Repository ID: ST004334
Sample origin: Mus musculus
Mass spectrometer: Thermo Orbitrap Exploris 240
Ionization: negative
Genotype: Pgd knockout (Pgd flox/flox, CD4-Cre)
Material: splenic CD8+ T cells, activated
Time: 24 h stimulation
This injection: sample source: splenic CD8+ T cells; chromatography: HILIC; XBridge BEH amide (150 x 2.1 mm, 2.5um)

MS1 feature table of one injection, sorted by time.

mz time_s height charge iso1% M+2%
123.949 254 8.5e4 - - -
158.082 254 6.3e4 - - -
108.920 254 4.9e4 - - -
200.932 255 1.2e5 - - -
166.018 255 6.5e4 - - -
202.929 255 5.3e4 - - -
181.051 255 5.0e4 - - -
94.981 256 7.7e5 - - -
121.030 257 3.5e5 - - -
220.971 257 4.3e4 - - -
342.095 257 3.8e4 - - -
89.024 258 5.7e5 - - -
349.105 260 7.8e5 1 14 38
313.130 260 2.3e5 1 12 -
152.002 260 1.1e5 - - -
96.922 260 8.8e4 - - -
149.061 260 6.2e4 - - -
167.837 261 3.0e5 - - -
169.834 262 4.4e5 - - -
136.863 262 3.4e5 - - -
171.832 262 2.3e5 - - -
173.004 262 5.5e4 - - -
210.932 263 2.2e5 - - -
276.978 263 1.0e5 - - -
223.029 263 6.8e4 - - -
225.026 263 6.7e4 - - -
130.957 263 5.7e4 - - -
286.912 263 4.4e4 - - -
209.934 263 4.2e4 - - -
252.979 263 3.3e4 - - -
70.946 264 7.2e5 - - -
208.935 264 4.9e5 - - -
170.833 264 1.9e5 - - -
168.836 264 1.1e5 - - -
250.982 264 8.6e4 - - -
276.932 264 6.7e4 - - -
331.919 264 5.5e4 - - -
311.912 264 4.9e4 - - -
300.968 264 3.6e4 - - -
312.909 266 2.2e5 1 22 39
150.887 266 5.9e4 - - -
94.925 267 5.7e5 - - -
278.975 267 3.6e4 - - -
70.946 268 7.6e5 - - -
330.919 268 2.4e5 - - -
108.902 268 8.5e4 - - -
332.059 268 8.2e4 1 15 36
72.943 269 5.8e5 - - -
332.916 269 9.4e4 1 16 8
329.923 269 5.1e4 - - -
152.884 269 5.0e4 - - -
94.925 272 5.6e5 - - -
173.004 272 5.7e4 - - -
228.963 272 3.7e4 - - -
121.030 273 2.9e5 - - -
167.837 273 2.5e5 - - -
130.996 273 2.0e5 - - -
172.830 273 9.0e4 - - -
293.055 274 3.9e4 - - -
94.981 276 6.7e5 - - -
116.004 276 4.2e5 - - -
118.001 276 2.9e5 - - -
127.898 276 2.3e5 - - -
256.994 276 8.2e4 - - -
199.036 276 6.9e4 - - -
197.038 276 6.4e4 - - -
254.997 276 6.4e4 - - -
280.070 276 6.3e4 - - -
144.035 276 5.8e4 - - -
212.031 276 4.4e4 - - -
210.034 276 4.3e4 - - -
278.073 276 4.2e4 - - -
293.066 276 4.1e4 - - -
258.991 276 3.7e4 - - -
146.032 276 3.7e4 - - -
119.998 276 3.4e4 - - -
72.943 277 7.3e5 - - -
136.863 277 3.4e5 - - -
111.020 277 2.1e5 - - -
94.925 278 5.5e5 - - -
110.899 278 5.0e4 - - -
94.925 281 5.7e5 - - -
252.942 281 5.3e4 - - -
197.032 282 3.5e4 - - -
128.999 283 2.9e5 - - -
111.020 285 3.0e5 1 2 -
198.954 285 6.0e4 - - -
277.060 288 2.8e5 1 11 30
136.863 289 3.6e5 - - -
87.973 290 3.2e5 - - -
142.973 290 3.0e5 - - -
140.976 290 2.9e5 - - -
89.970 295 2.8e5 - - -
92.928 296 6.8e5 - - -
192.067 296 3.8e5 - - -
89.024 297 5.0e5 - - -
87.973 297 4.5e5 - - -
241.083 297 6.7e4 1 12 -
142.973 299 4.9e5 - - -
140.976 299 4.7e5 - - -
195.976 299 2.7e5 - - -
74.940 299 2.7e5 - - -
193.979 299 2.0e5 - - -
125.946 299 1.7e5 - - -
123.949 299 1.7e5 - - -
144.970 299 1.7e5 - - -
89.970 300 4.1e5 - - -
98.967 302 6.5e5 - - -
98.967 303 6.8e5 - - -
121.030 303 2.7e5 - - -
130.996 303 1.5e5 - - -
94.981 305 4.5e5 - - -
142.973 306 7.5e5 - - -
140.976 306 7.3e5 - - -
89.970 306 5.2e5 - - -
195.976 306 4.2e5 - - -
89.015 309 3.4e4 - - -
123.949 310 3.2e5 - - -
108.920 310 2.0e5 - - -
98.967 313 6.6e5 - - -
195.976 315 6.4e5 - - -
125.946 315 3.7e5 - - -
144.970 315 3.5e5 - - -
89.970 316 7.2e5 - - -
123.949 316 3.9e5 - - -
221.801 317 2.0e5 - - -
116.004 320 3.3e5 - - -
169.007 320 6.0e4 - - -
171.004 320 5.8e4 - - -
224.007 320 5.3e4 - - -
222.010 320 4.5e4 - - -
74.940 325 4.9e5 - - -
112.986 327 2.8e5 - - -
98.967 328 7.0e5 - - -
123.949 328 5.7e5 - - -
74.940 328 4.8e5 - - -
192.067 331 3.9e5 - - -
127.944 335 2.1e5 - - -
206.040 335 4.0e4 - - -
227.693 335 3.3e4 - - -
125.946 337 6.8e5 - - -
144.970 337 6.8e5 - - -
123.949 337 6.4e5 - - -
168.067 337 6.2e5 1 8 -
108.920 337 3.9e5 - - -
89.024 338 6.1e5 - - -
74.940 340 5.4e5 - - -
227.067 340 4.3e4 - - -
263.044 341 1.7e5 1 12 30
192.067 344 3.9e5 - - -
127.944 344 2.4e5 - - -
204.043 346 1.3e5 - - -
249.063 346 8.4e4 - - -
150.056 347 9.5e4 1 8 -
168.067 349 6.6e5 - - -
166.051 350 4.6e4 - - -
127.944 352 2.4e5 - - -
123.949 354 7.6e5 - - -
89.024 354 6.1e5 - - -
125.946 356 7.6e5 - - -
106.923 356 4.2e5 - - -
108.920 359 4.4e5 - - -
192.067 361 4.4e5 - - -
132.868 362 7.3e5 - - -
74.940 364 5.8e5 - - -
108.920 364 4.6e5 - - -
89.024 365 6.3e5 - - -
98.967 367 3.5e5 - - -
132.868 370 7.2e5 - - -
134.866 371 7.5e5 - - -
74.940 374 6.1e5 - - -
106.923 374 4.9e5 - - -
123.902 376 6.3e5 - - -
108.920 376 5.3e5 - - -
108.920 386 5.6e5 - - -
192.067 388 5.2e5 - - -
127.944 388 3.3e5 - - -
74.940 392 6.9e5 - - -
106.923 392 6.0e5 - - -
293.176 392 4.8e4 - - -
132.868 393 6.8e5 - - -
106.923 399 6.3e5 - - -
74.940 401 7.4e5 - - -
301.052 404 8.0e4 - - -
277.007 405 2.0e5 1 5 65
227.693 406 5.4e4 - - -
265.075 408 4.6e5 1 8 -
241.031 408 2.8e5 - - -
243.046 408 3.5e4 - - -
293.645 409 4.7e4 - - -
321.100 409 3.5e4 - - -
333.092 411 4.6e5 2 32 -
320.102 411 4.5e5 2 33 -
641.212 411 1.6e5 1 39 -
667.191 411 1.0e5 - - -
487.151 411 8.3e4 2 69 -
74.025 411 5.9e4 - - -
255.114 411 4.3e4 - - -
558.334 412 7.4e5 1 27 27
127.944 412 6.4e5 - - -
